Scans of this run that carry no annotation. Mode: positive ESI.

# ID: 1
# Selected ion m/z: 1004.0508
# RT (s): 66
|m/z|I(rel)|
|---|---|
|221.0936|289|
|335.8098|195|
|444.7991|116|
|529.1448|116|
|533.7601|137|
|626.8481|168|
|673.0150|137|
|747.3170|163|
|751.7302|200|
|792.7003|189|
|834.9126|126|
|894.2752|158|
|903.1706|105|
|944.0015|999|
|944.0779|237|
|944.9893|431|
|945.9926|137|
|962.1409|89|

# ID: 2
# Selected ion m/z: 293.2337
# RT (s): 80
|m/z|I(rel)|
|---|---|
|83.0239|165|
|136.9252|152|
|140.1034|107|
|142.1199|176|
|150.1422|193|
|160.1347|999|
|161.0632|152|
|178.9321|117|
|200.9637|117|
|208.9895|179|
|218.9063|121|
|231.0027|134|
|267.1612|117|
|270.1622|141|
|272.1513|190|
|273.2148|386|
|291.1763|124|
|291.2374|93|

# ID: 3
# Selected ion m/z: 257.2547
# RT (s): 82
|m/z|I(rel)|
|---|---|
|100.8855|933|
|103.0740|550|
|131.1015|633|
|165.9848|716|
|167.0608|683|
|168.1454|649|
|187.1640|749|
|195.1690|533|
|198.9628|732|
|207.9522|999|
|212.9960|633|
|215.9458|699|
|218.9357|366|
|236.9324|566|
|237.2725|766|
|239.1400|683|
|252.1801|516|
|255.1945|783|

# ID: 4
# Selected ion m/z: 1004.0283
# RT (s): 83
|m/z|I(rel)|
|---|---|
|288.0265|122|
|446.4791|148|
|457.1388|326|
|472.8404|117|
|480.9062|194|
|612.8210|250|
|613.7870|184|
|733.9335|189|
|792.4977|112|
|830.7995|173|
|863.7123|117|
|894.8576|219|
|943.9767|999|
|945.0037|469|
|945.9913|133|
|949.2325|189|
|949.8090|97|
|1001.9896|214|

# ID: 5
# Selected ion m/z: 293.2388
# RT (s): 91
|m/z|I(rel)|
|---|---|
|140.1085|307|
|142.1221|193|
|151.0896|156|
|160.0820|166|
|160.1342|864|
|161.1337|234|
|188.9088|193|
|201.0199|255|
|217.8767|172|
|234.0309|193|
|236.1944|193|
|239.9559|166|
|246.9860|193|
|248.0631|135|
|258.0731|156|
|273.2191|151|
|275.2260|297|
|293.2409|999|

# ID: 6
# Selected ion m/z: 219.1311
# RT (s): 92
|m/z|I(rel)|
|---|---|
|140.9030|84|
|149.0151|205|
|158.0015|241|
|158.8783|283|
|158.9259|205|
|159.9033|241|
|186.9364|235|
|201.0086|229|
|217.1024|999|

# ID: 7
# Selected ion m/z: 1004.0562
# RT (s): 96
|m/z|I(rel)|
|---|---|
|266.1827|170|
|375.9298|194|
|491.7682|111|
|492.1831|166|
|583.8297|127|
|649.8449|119|
|668.7975|127|
|706.7634|111|
|771.6830|103|
|803.8492|99|
|821.0080|127|
|942.3837|159|
|943.9929|999|
|944.9923|389|
|946.1569|170|
|947.0018|119|
|949.6310|99|
|949.7045|131|

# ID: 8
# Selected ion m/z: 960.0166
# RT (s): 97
|m/z|I(rel)|
|---|---|
|132.9881|886|
|155.1355|622|
|158.9612|999|
|603.8194|565|
|658.6670|830|
|674.7970|678|
|677.8350|678|
|679.1569|622|
|684.2750|603|
|819.9028|565|
|841.9539|754|
|845.2429|886|
|849.2166|584|
|857.5242|754|
|865.8787|886|
|871.7499|565|
|927.1671|792|
|957.9720|773|

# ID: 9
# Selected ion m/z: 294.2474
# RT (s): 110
|m/z|I(rel)|
|---|---|
|115.1425|220|
|142.1222|416|
|149.8837|234|
|152.8708|201|
|160.1328|999|
|160.1577|220|
|161.1376|191|
|166.0872|268|
|207.2296|100|
|231.8897|43|
|235.0460|186|
|254.9052|139|
|256.0407|172|
|292.3047|139|

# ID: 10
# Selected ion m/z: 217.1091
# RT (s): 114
|m/z|I(rel)|
|---|---|
|105.0308|413|
|157.0749|896|
|158.9235|758|
|165.9668|775|
|166.9219|861|
|174.9891|723|
|175.9418|344|
|176.9331|586|
|177.0893|362|
|178.1237|999|
|183.9042|568|
|184.9149|276|
|201.1611|913|
|213.9526|775|

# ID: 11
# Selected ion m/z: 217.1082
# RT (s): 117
|m/z|I(rel)|
|---|---|
|106.0715|86|
|142.1270|57|
|146.9936|36|
|154.9893|80|
|159.9538|55|
|171.0506|116|
|174.9507|53|
|176.9596|97|
|194.9383|76|
|200.9552|63|
|215.0368|78|
|215.1214|65|
|217.1050|999|

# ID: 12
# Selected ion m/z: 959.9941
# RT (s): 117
|m/z|I(rel)|
|---|---|
|392.7958|384|
|430.0483|115|
|508.3047|96|
|519.9784|615|
|575.9084|653|
|657.7989|999|
|699.6710|596|
|734.7589|807|
|737.9505|807|
|765.5317|346|
|774.8655|999|
|785.2595|884|
|787.6537|615|
|807.2499|327|
|852.8101|403|
|877.7947|673|
|922.0172|768|
|958.4277|384|

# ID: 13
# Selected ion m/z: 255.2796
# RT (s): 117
|m/z|I(rel)|
|---|---|
|103.0760|678|
|117.0164|714|
|121.1073|820|
|123.1305|928|
|131.0013|892|
|132.9651|660|
|139.1487|660|
|181.1859|571|
|192.9816|999|
|193.9975|928|
|201.1837|874|
|205.2005|874|
|219.1624|196|
|220.2096|660|
|228.9113|731|
|237.2203|553|
|238.1807|660|
|239.1430|714|

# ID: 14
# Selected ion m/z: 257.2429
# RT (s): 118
|m/z|I(rel)|
|---|---|
|182.8720|210|
|211.9805|330|
|220.2302|370|
|257.2469|999|

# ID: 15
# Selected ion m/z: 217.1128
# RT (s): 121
|m/z|I(rel)|
|---|---|
|119.0358|757|
|123.1129|612|
|130.0827|693|
|157.9291|999|
|168.9153|483|
|173.0109|757|
|177.0046|773|
|185.9257|242|
|197.1535|580|
|215.0397|596|
|215.0894|661|

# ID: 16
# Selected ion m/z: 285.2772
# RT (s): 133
|m/z|I(rel)|
|---|---|
|121.1030|167|
|151.0115|69|
|194.0059|220|
|213.1849|184|
|226.1138|61|
|227.0034|118|
|245.0012|167|
|246.1739|143|
|247.8002|106|
|265.2502|188|
|268.2651|77|
|271.9479|167|
|283.1469|122|
|283.1770|139|
|285.2748|999|

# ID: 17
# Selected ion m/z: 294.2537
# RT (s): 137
|m/z|I(rel)|
|---|---|
|98.1026|199|
|142.1222|190|
|160.1335|999|
|161.1340|163|
|166.0693|186|
|225.1510|137|
|233.2280|208|
|235.0460|44|
|237.9381|119|
|239.8790|230|
|252.9580|71|
|286.2393|133|

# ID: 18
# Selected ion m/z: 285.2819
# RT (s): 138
|m/z|I(rel)|
|---|---|
|103.0800|312|
|106.8477|276|
|109.1079|369|
|112.9134|354|
|117.0918|326|
|121.1052|319|
|125.0926|312|
|157.9891|276|
|163.1484|283|
|177.1662|333|
|187.1761|326|
|194.0003|312|
|222.0770|255|
|240.2368|262|
|247.2459|312|
|283.1534|326|
|283.2137|269|
|285.2830|999|

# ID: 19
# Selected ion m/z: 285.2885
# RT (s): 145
|m/z|I(rel)|
|---|---|
|76.9784|534|
|80.0322|624|
|125.0994|443|
|130.9968|386|
|154.0968|590|
|157.9817|500|
|199.1678|431|
|225.2199|431|
|225.9342|443|
|242.0509|409|
|242.9807|999|
|244.9934|397|
|258.0063|624|
|260.8708|318|
|266.0499|522|
|283.1703|454|
|283.2306|363|
|283.2675|363|

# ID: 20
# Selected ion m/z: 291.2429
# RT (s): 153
|m/z|I(rel)|
|---|---|
|100.0796|369|
|114.1092|300|
|122.9981|330|
|127.0859|230|
|134.1196|323|
|140.1081|315|
|142.1294|476|
|160.1330|423|
|174.8981|377|
|195.8703|277|
|214.1535|346|
|217.1696|292|
|235.0797|269|
|273.2204|999|
|288.8885|246|
|289.1254|430|
|289.2144|400|
|289.2878|261|

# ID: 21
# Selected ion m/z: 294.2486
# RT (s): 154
|m/z|I(rel)|
|---|---|
|86.1017|322|
|119.1052|234|
|152.0624|351|
|160.1341|999|
|161.1363|190|
|165.0604|136|
|169.1662|127|
|185.8741|229|
|218.8826|132|
|225.0824|263|
|243.0456|83|
|246.0488|102|
|277.0815|78|
|291.3561|83|
|294.2473|161|

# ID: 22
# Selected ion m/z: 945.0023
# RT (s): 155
|m/z|I(rel)|
|---|---|
|272.9593|960|
|463.1922|588|
|465.9159|862|
|517.9017|745|
|568.8093|725|
|598.8266|568|
|673.2723|862|
|696.8886|921|
|698.3920|882|
|703.2230|901|
|765.8341|646|
|765.9553|607|
|773.9734|999|
|774.0510|627|
|794.9308|646|
|827.9509|666|
|830.9026|686|
|836.9196|784|

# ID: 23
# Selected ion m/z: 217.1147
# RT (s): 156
|m/z|I(rel)|
|---|---|
|127.9578|528|
|128.9886|660|
|155.1106|735|
|173.0160|811|
|177.0019|264|
|190.9273|999|
|199.1395|773|
|201.0086|867|

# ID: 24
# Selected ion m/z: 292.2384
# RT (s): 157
|m/z|I(rel)|
|---|---|
|80.8818|297|
|98.1025|315|
|100.0756|309|
|109.0663|274|
|110.0975|256|
|137.8184|208|
|140.1104|250|
|142.1231|583|
|160.1372|999|
|161.1363|410|
|162.9146|357|
|200.0083|351|
|206.0280|291|
|216.9993|280|
|220.0294|166|
|250.0827|220|
|259.9629|208|
|273.2050|446|

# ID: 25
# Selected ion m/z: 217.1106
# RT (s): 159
|m/z|I(rel)|
|---|---|
|105.0348|303|
|128.9840|589|
|131.9595|875|
|155.1378|767|
|173.1207|732|
|174.9930|821|
|181.1321|589|
|194.9492|999|

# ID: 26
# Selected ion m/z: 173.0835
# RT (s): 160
|m/z|I(rel)|
|---|---|
|99.9044|999|
|130.0110|915|
|130.0508|356|
|144.9857|897|

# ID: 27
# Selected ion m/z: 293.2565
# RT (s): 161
|m/z|I(rel)|
|---|---|
|112.0795|237|
|128.1266|37|
|142.1269|260|
|160.1331|999|
|161.1372|381|
|174.8269|256|
|209.9397|209|
|253.0560|205|
|272.8869|265|
|273.2204|335|
|291.1046|172|

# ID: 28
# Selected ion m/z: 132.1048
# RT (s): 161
|m/z|I(rel)|
|---|---|
|90.9052|340|
|113.9624|999|
|130.1575|352|

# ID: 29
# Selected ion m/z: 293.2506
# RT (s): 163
|m/z|I(rel)|
|---|---|
|127.9104|92|
|152.8781|128|
|158.1140|142|
|160.1334|999|
|160.1531|153|
|160.9266|82|
|189.0920|135|
|211.9804|142|
|218.8883|100|
|233.1032|128|
|235.7541|89|
|239.9189|139|
|242.9244|132|
|255.2037|153|
|267.8964|149|
|273.2146|245|
|273.9860|114|
|274.2232|78|

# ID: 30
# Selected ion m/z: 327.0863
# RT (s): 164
|m/z|I(rel)|
|---|---|
|160.9872|261|
|207.0346|269|
|215.7696|300|
|243.9770|353|
|253.9494|315|
|266.0040|277|
|266.9851|338|
|267.2718|615|
|270.2501|346|
|273.1071|330|
|278.8729|315|
|284.2693|292|
|285.2769|999|
|286.2861|392|
|287.1252|369|
|288.9490|430|
|305.0280|507|
|307.0900|346|

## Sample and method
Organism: Homo sapiens
Acquired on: maXis
Method: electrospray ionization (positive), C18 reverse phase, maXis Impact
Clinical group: healthy
Extract: ethanol-water (1:1)
Material: skin swab
Title: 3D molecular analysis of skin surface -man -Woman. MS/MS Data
